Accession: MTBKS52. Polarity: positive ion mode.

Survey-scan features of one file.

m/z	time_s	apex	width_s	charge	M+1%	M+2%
770.390	853	3.4e1	5	-	-	-
766.370	853	3.1e1	4	2	46	-
253.176	853	3.0e1	4	-	-	-
269.078	853	2.7e1	4	-	-	-
1478.835	853	2.3e1	2	-	-	-
767.874	853	2.2e1	3	-	-	-
1145.688	853	2.2e1	4	-	-	-
110.016	853	2.1e1	6	-	-	-
627.343	854	7.6e1	6	-	-	-
383.191	854	3.4e1	5	-	-	-
223.989	854	2.4e1	14	-	-	-
407.279	854	2.4e1	5	-	-	-
799.536	854	2.3e1	3	-	-	-
764.366	855	4.3e1	4	-	-	-
801.413	855	2.2e1	6	-	-	-
743.494	856	6.4e1	4	-	-	-
806.392	856	5.9e1	4	-	-	-
551.425	856	7.4e1	4	-	-	-
649.404	856	4.1e1	5	1	60	30
766.401	856	3.5e1	4	-	-	-
353.266	857	7.2e1	4	-	-	-
769.375	857	6.5e1	9	1	59	-
335.151	857	6.0e1	4	-	-	-
730.489	857	5.8e1	3	-	-	-
269.176	857	4.1e1	6	-	-	-
695.455	857	2.9e1	3	-	-	-
356.290	857	2.6e1	4	-	-	-
507.167	857	2.2e1	4	-	-	-
870.310	857	2.2e1	3	-	-	-
561.326	857	5.7e1	5	-	-	-
245.225	857	5.1e1	5	-	-	-
597.391	857	4.2e1	4	-	-	-
562.322	857	4.1e1	4	-	-	-
167.104	857	3.0e1	4	-	-	-
575.406	857	2.3e1	5	-	-	-
581.395	858	8.9e1	3	1	47	-
383.254	858	5.8e1	3	-	-	-
317.205	858	4.4e1	4	-	-	-
603.426	858	4.4e1	3	-	-	-
573.389	858	7.0e1	4	1	49	-
598.395	858	4.5e1	4	-	-	-
655.400	858	3.8e1	4	-	-	-
619.433	858	3.3e1	4	-	-	-
639.387	858	2.2e1	3	-	-	-
343.223	858	2.0e1	3	-	-	-
184.985	859	6.2e1	28	-	-	-
674.403	859	2.2e1	4	-	-	-
140.994	860	5.2e1	11	-	-	-
186.982	860	2.6e1	4	-	-	-
142.993	860	2.4e1	3	-	-	-
139.988	861	8.6e1	88	-	-	-
186.979	861	3.9e1	17	-	-	-
182.965	861	2.9e1	5	-	-	-
145.955	862	2.1e1	7	-	-	-
184.987	862	6.7e1	5	-	-	-
141.981	863	5.1e1	20	-	-	-
312.263	863	3.6e1	2	-	-	-
578.200	863	2.2e1	5	-	-	-
399.308	864	2.3e1	4	-	-	-
182.968	864	2.9e1	6	-	-	-
100.011	864	2.2e1	8	-	-	-
290.606	865	3.8e1	5	-	-	-
639.112	865	3.3e1	4	-	-	-
110.016	865	2.0e1	8	-	-	-
617.416	866	2.8e1	5	-	-	-
243.885	866	4.3e1	17	-	-	-
182.960	866	2.9e1	6	-	-	-
337.275	866	2.3e1	5	-	-	-
483.262	867	5.9e1	5	-	-	-
599.402	867	2.8e1	4	-	-	-
633.409	867	2.0e1	7	-	-	-
613.220	867	3.7e1	11	-	-	-
537.181	867	3.0e1	2	-	-	-
313.266	868	2.8e1	5	-	-	-
352.314	868	4.4e1	4	-	-	-
579.273	868	2.6e1	9	-	-	-
271.591	868	2.5e1	3	-	-	-
369.184	869	2.7e1	4	-	-	-
367.182	869	6.3e1	5	-	-	-
613.207	869	3.9e1	9	-	-	-
417.246	869	2.0e1	3	-	-	-
145.955	870	2.5e1	13	-	-	-
140.992	870	4.2e1	5	-	-	-
578.186	871	3.1e1	8	-	-	-
223.984	871	2.2e1	4	-	-	-
542.181	871	3.5e1	4	-	-	-
536.181	871	2.8e1	11	3	54	-
680.480	871	2.7e1	5	-	-	-
731.430	871	2.3e1	3	-	-	-
290.606	872	6.0e1	20	-	-	-
493.210	872	2.3e1	5	-	-	-
763.455	873	4.6e1	6	-	-	-
269.096	873	2.2e1	10	-	-	-
527.229	873	4.8e1	12	-	-	-
271.091	874	9.5e1	21	-	-	-
502.217	874	6.2e1	10	2	57	-
1022.448	874	5.4e1	14	-	-	-
302.975	874	4.9e1	9	-	-	-
639.123	874	4.9e1	11	-	-	-
433.223	874	3.6e1	4	-	-	-
528.325	874	2.3e1	4	-	-	-
1023.442	874	6.4e1	8	1	55	-
639.113	874	5.0e1	14	-	-	-
578.195	874	3.8e1	4	-	-	-
511.721	874	3.5e1	10	-	-	-
502.712	874	3.5e1	9	-	-	-
539.682	874	2.3e1	9	-	-	-
1503.703	874	2.0e1	6	-	-	-
503.212	875	3.7e1	4	-	-	-
112.518	875	3.1e1	3	-	-	-
493.202	875	2.5e1	4	-	-	-
764.454	875	2.4e1	4	-	-	-
685.115	875	3.5e1	5	1	49	-
1043.425	875	2.5e1	9	-	-	-
1019.452	875	2.3e1	11	-	-	-
512.715	875	2.3e1	4	-	-	-
521.217	875	2.2e1	7	-	-	-
1505.712	875	2.2e1	9	-	-	-
304.972	875	2.1e1	7	-	-	-
988.513	876	7.0e1	14	-	-	-
271.593	876	3.3e1	11	-	-	-
484.269	876	3.2e1	12	-	-	-
536.187	876	2.7e1	11	-	-	-
512.220	876	3.7e1	14	-	-	-
291.108	876	2.4e1	11	-	-	-
781.816	876	2.0e1	4	-	-	-
537.186	877	4.2e1	12	1	53	-
1009.494	877	3.3e1	7	1	52	-
607.172	877	2.7e1	20	-	-	-
304.977	877	2.3e1	3	-	-	-
511.222	877	5.9e1	13	-	-	-
947.512	877	5.4e1	7	1	64	-
542.190	877	4.6e1	9	-	-	-
967.529	878	5.5e1	7	-	-	-
484.278	878	2.7e1	6	-	-	-
312.259	878	8.0e1	15	-	-	-
467.264	878	8.0e1	14	-	-	-
352.319	878	3.8e1	4	-	-	-
578.193	878	3.5e1	4	-	-	-
540.540	878	2.2e1	5	-	-	-
1045.435	878	2.1e1	11	-	-	-
1023.460	879	6.8e1	11	-	-	-
738.380	879	6.0e1	4	-	-	-
588.237	879	4.9e1	4	-	-	-
433.230	879	4.5e1	5	-	-	-
223.989	879	2.5e1	9	-	-	-
721.377	880	4.6e1	4	-	-	-
1101.545	880	4.5e1	3	-	-	-
1141.532	880	3.9e1	3	-	-	-
367.621	880	3.7e1	3	-	-	-
782.270	880	2.9e1	3	-	-	-
580.213	880	2.3e1	8	-	-	-
636.297	880	5.2e1	5	-	-	-
989.534	880	4.5e1	8	-	-	-
641.108	880	4.0e1	13	-	-	-
599.405	880	3.9e1	9	-	-	-
497.303	880	3.7e1	4	-	-	-
512.216	880	3.0e1	5	-	-	-
624.628	880	2.2e1	8	-	-	-
284.905	880	2.1e1	3	-	-	-
449.253	881	7.3e1	17	-	-	-
617.414	881	6.0e1	4	1	50	-
615.402	881	6.0e1	4	-	-	-
354.333	881	3.7e1	3	-	-	-
600.404	881	3.5e1	3	-	-	-
243.881	881	3.3e1	4	-	-	-
633.410	881	2.9e1	4	-	-	-
727.485	881	4.2e1	5	-	-	-
625.315	881	3.6e1	5	-	-	-
624.312	881	2.9e1	6	2	81	-
547.391	881	2.7e1	7	-	-	-
1025.452	881	2.4e1	16	-	-	-
506.476	881	2.4e1	6	-	-	-
726.472	882	9.2e1	7	1	42	-
633.420	882	3.8e1	4	-	-	-
536.174	882	2.6e1	4	-	-	-
312.258	882	5.7e1	4	-	-	-
616.402	882	4.8e1	9	-	-	-
615.391	882	4.6e1	6	-	-	-
527.234	882	4.4e1	6	-	-	-
600.413	882	2.3e1	5	-	-	-
480.449	882	2.2e1	8	-	-	-
269.171	882	2.2e1	3	-	-	-
665.346	882	2.1e1	4	-	-	-
606.601	882	2.1e1	9	-	-	-
967.543	883	5.4e1	14	-	-	-
989.517	883	3.9e1	7	-	-	-
484.271	883	2.0e1	5	-	-	-
511.217	883	2.8e1	6	-	-	-
496.477	883	2.4e1	3	1	35	-
560.511	884	2.0e1	4	-	-	-
270.593	884	3.4e1	5	-	-	-
608.599	884	2.5e1	5	-	-	-
576.548	884	2.3e1	3	-	-	-
592.574	885	2.3e1	11	-	-	-
562.533	885	2.2e1	3	-	-	-
466.428	885	2.1e1	5	-	-	-
743.427	885	5.0e1	4	-	-	-
243.885	885	5.0e1	6	-	-	-
1023.470	885	3.6e1	8	-	-	-
